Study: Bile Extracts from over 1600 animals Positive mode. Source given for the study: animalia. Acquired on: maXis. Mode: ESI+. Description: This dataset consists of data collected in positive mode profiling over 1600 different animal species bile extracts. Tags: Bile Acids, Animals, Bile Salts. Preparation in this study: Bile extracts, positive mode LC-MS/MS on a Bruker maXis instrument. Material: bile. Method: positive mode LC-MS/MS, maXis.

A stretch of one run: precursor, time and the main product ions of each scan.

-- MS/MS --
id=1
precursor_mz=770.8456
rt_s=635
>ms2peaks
[158.964, 20]
[184.071, 5]
[226.951, 100]
[227.092, 3]
[227.953, 7]
[270.983, 6]
[294.940, 17]
[362.889, 7]
[362.921, 15]
[363.933, 5]
[430.909, 9]
[437.187, 3]
[498.894, 4]
[643.526, 5]

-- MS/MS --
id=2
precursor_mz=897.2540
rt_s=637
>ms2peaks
[158.965, 4]
[216.917, 7]
[218.917, 4]
[226.948, 26]
[270.981, 5]
[294.937, 4]
[299.060, 4]
[352.905, 6]
[354.887, 4]
[356.062, 4]
[358.063, 5]
[420.888, 8]
[616.549, 5]
[897.246, 100]

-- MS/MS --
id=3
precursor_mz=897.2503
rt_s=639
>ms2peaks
[158.963, 15]
[216.918, 17]
[218.913, 9]
[226.950, 40]
[260.938, 6]
[294.939, 8]
[301.139, 7]
[352.899, 26]
[359.023, 11]
[362.928, 8]
[420.876, 14]
[616.561, 9]
[675.361, 7]
[897.256, 100]

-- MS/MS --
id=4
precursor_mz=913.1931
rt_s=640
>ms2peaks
[158.964, 5]
[223.060, 3]
[226.920, 3]
[226.953, 24]
[239.097, 3]
[270.978, 4]
[299.061, 8]
[355.067, 7]
[356.039, 3]
[356.073, 3]
[357.057, 7]
[359.018, 4]
[910.700, 3]
[913.189, 100]

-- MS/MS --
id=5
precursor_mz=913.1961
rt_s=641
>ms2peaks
[158.961, 6]
[226.951, 17]
[285.015, 2]
[299.059, 7]
[300.066, 2]
[301.063, 2]
[355.053, 3]
[355.073, 3]
[356.068, 3]
[359.026, 2]
[371.094, 2]
[373.088, 3]
[642.585, 2]
[913.191, 100]

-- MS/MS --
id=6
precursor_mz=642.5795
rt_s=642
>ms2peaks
[158.967, 3]
[176.063, 8]
[200.950, 5]
[226.933, 3]
[262.254, 10]
[264.271, 15]
[282.277, 4]
[283.268, 4]
[311.295, 3]
[312.301, 3]
[437.201, 4]
[438.189, 4]
[507.217, 3]
[642.575, 100]

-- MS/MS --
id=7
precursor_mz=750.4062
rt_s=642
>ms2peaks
[226.952, 6]
[270.974, 11]
[544.250, 4]
[616.513, 16]
[616.565, 57]
[617.558, 11]
[618.577, 5]
[709.210, 4]
[709.382, 100]
[710.256, 5]
[710.366, 30]
[711.385, 38]
[712.305, 5]
[712.395, 13]

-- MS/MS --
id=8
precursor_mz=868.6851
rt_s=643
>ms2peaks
[135.002, 5]
[158.962, 14]
[200.957, 7]
[226.954, 36]
[256.968, 5]
[270.978, 11]
[362.929, 9]
[460.878, 7]
[474.962, 5]
[530.861, 5]
[619.252, 5]
[668.555, 5]
[668.601, 7]
[868.686, 100]

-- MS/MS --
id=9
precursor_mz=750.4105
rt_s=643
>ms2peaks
[135.002, 9]
[158.967, 8]
[216.921, 12]
[226.952, 11]
[270.977, 13]
[544.273, 8]
[616.561, 58]
[617.514, 9]
[617.562, 19]
[709.257, 5]
[709.381, 100]
[710.382, 58]
[711.385, 55]
[712.385, 18]

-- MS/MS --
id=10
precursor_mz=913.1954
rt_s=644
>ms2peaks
[158.965, 2]
[223.061, 2]
[226.955, 4]
[299.065, 2]
[300.063, 1]
[355.071, 3]
[356.075, 3]
[357.063, 3]
[359.032, 2]
[360.028, 1]
[371.101, 2]
[373.102, 1]
[642.588, 2]
[913.194, 100]

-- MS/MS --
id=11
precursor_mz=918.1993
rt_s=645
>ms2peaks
[158.965, 3]
[226.953, 9]
[914.200, 43]
[915.191, 100]
[916.193, 69]
[918.195, 20]

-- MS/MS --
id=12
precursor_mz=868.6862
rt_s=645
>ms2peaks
[135.001, 7]
[200.949, 5]
[226.951, 25]
[244.965, 5]
[270.977, 6]
[294.931, 4]
[362.929, 7]
[396.832, 3]
[430.923, 7]
[456.963, 3]
[460.882, 7]
[465.206, 3]
[706.633, 3]
[868.684, 100]

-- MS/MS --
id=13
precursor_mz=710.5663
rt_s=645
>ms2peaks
[134.992, 6]
[158.964, 11]
[176.061, 4]
[200.954, 13]
[226.951, 18]
[243.925, 4]
[316.265, 4]
[511.227, 4]
[642.399, 9]
[642.576, 100]
[643.585, 55]
[644.577, 13]
[645.597, 5]
[708.613, 4]

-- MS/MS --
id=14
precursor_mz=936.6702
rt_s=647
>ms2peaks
[226.952, 62]
[294.934, 11]
[362.919, 20]
[430.903, 11]
[467.104, 31]
[469.102, 12]
[491.059, 52]
[492.058, 26]
[493.060, 14]
[494.055, 11]
[868.682, 100]
[869.686, 50]
[870.661, 17]
[933.152, 22]

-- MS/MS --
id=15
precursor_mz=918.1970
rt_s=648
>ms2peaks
[226.951, 13]
[914.026, 3]
[914.192, 45]
[914.957, 4]
[915.191, 100]
[916.038, 5]
[916.194, 77]
[918.194, 23]

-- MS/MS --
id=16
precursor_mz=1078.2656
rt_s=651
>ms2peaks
[226.953, 1]
[299.061, 2]
[300.056, 1]
[355.067, 3]
[356.068, 2]
[357.070, 2]
[359.031, 2]
[361.021, 1]
[371.105, 2]
[372.100, 1]
[373.094, 2]
[429.088, 1]
[431.094, 1]
[1078.265, 100]

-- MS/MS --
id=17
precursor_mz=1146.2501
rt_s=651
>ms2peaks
[467.100, 25]
[541.120, 100]
[542.124, 50]
[543.116, 36]
[581.111, 34]
[582.114, 16]
[615.136, 37]
[616.143, 23]
[655.131, 13]
[1077.267, 45]
[1078.263, 53]
[1079.264, 48]
[1080.268, 26]
[1081.264, 14]

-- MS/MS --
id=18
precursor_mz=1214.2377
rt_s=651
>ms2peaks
[541.122, 13]
[542.120, 8]
[581.123, 9]
[582.112, 8]
[1077.079, 7]
[1077.258, 84]
[1078.265, 100]
[1079.046, 6]
[1079.266, 86]
[1080.126, 8]
[1080.270, 44]
[1081.261, 34]
[1082.246, 9]
[1083.276, 5]

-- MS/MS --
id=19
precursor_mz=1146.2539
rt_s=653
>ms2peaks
[467.103, 25]
[541.121, 100]
[542.121, 51]
[543.119, 36]
[581.113, 39]
[582.113, 20]
[615.141, 37]
[616.139, 20]
[617.140, 16]
[1077.261, 54]
[1078.268, 54]
[1079.266, 54]
[1080.268, 34]
[1081.267, 19]

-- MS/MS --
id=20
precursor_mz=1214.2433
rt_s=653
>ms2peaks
[467.095, 4]
[541.118, 12]
[542.126, 6]
[543.118, 4]
[581.114, 5]
[615.138, 7]
[1077.042, 6]
[1077.267, 100]
[1078.269, 88]
[1079.269, 95]
[1080.263, 55]
[1081.258, 34]
[1082.265, 9]
[1083.270, 5]

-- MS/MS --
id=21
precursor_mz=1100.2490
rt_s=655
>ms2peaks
[467.095, 39]
[468.097, 11]
[469.098, 16]
[541.120, 100]
[542.128, 67]
[543.116, 36]
[544.119, 13]
[581.114, 34]
[582.118, 10]
[615.128, 30]
[616.140, 16]
[655.144, 15]
[656.120, 9]
[690.163, 9]

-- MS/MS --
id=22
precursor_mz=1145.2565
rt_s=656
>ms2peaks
[467.104, 21]
[541.119, 100]
[542.121, 56]
[543.119, 32]
[581.111, 33]
[582.113, 18]
[615.139, 37]
[616.137, 19]
[617.143, 13]
[655.130, 14]
[1077.265, 46]
[1078.267, 46]
[1079.274, 51]
[1080.262, 28]

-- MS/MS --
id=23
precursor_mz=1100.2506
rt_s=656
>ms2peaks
[226.951, 19]
[467.100, 27]
[468.093, 9]
[469.086, 10]
[541.121, 100]
[542.118, 38]
[543.117, 26]
[544.112, 14]
[581.107, 30]
[582.124, 11]
[615.142, 19]
[616.128, 14]
[618.135, 9]
[689.163, 9]

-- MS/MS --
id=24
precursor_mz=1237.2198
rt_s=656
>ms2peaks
[467.101, 35]
[468.101, 13]
[507.082, 16]
[509.085, 12]
[541.119, 100]
[542.127, 48]
[543.117, 48]
[581.116, 38]
[582.114, 31]
[583.129, 12]
[615.144, 36]
[616.135, 17]
[617.147, 22]
[655.131, 13]

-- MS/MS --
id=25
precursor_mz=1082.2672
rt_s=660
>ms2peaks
[226.954, 7]
[1077.254, 11]
[1078.269, 55]
[1079.014, 4]
[1079.267, 100]
[1080.005, 3]
[1080.266, 72]
[1082.260, 23]

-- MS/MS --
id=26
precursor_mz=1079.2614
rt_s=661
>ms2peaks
[158.969, 3]
[226.952, 10]
[270.978, 4]
[362.920, 3]
[1077.019, 5]
[1077.262, 96]
[1079.259, 100]

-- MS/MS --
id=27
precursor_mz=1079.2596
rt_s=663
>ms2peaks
[135.003, 4]
[158.967, 6]
[223.057, 4]
[226.951, 24]
[270.939, 3]
[270.986, 6]
[356.068, 9]
[357.051, 4]
[421.235, 3]
[430.911, 9]
[1077.015, 6]
[1077.149, 15]
[1077.254, 89]
[1079.262, 100]

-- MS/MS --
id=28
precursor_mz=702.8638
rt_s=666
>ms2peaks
[158.965, 25]
[226.951, 100]
[227.946, 4]
[294.939, 7]
[362.925, 11]
[453.239, 3]
[453.269, 4]
[454.262, 4]
[521.251, 15]
[589.227, 5]

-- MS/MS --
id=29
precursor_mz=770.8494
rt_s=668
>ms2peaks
[158.964, 16]
[226.883, 4]
[226.952, 100]
[227.950, 5]
[294.942, 6]
[362.924, 13]
[430.906, 10]
[630.564, 4]
[635.286, 4]
[768.184, 3]

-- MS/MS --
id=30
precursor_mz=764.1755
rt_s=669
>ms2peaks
[135.004, 12]
[158.958, 11]
[167.059, 10]
[216.928, 14]
[218.917, 9]
[226.949, 47]
[241.088, 10]
[270.973, 8]
[285.014, 10]
[286.988, 9]
[360.017, 10]
[417.021, 8]
[630.572, 28]
[764.182, 100]
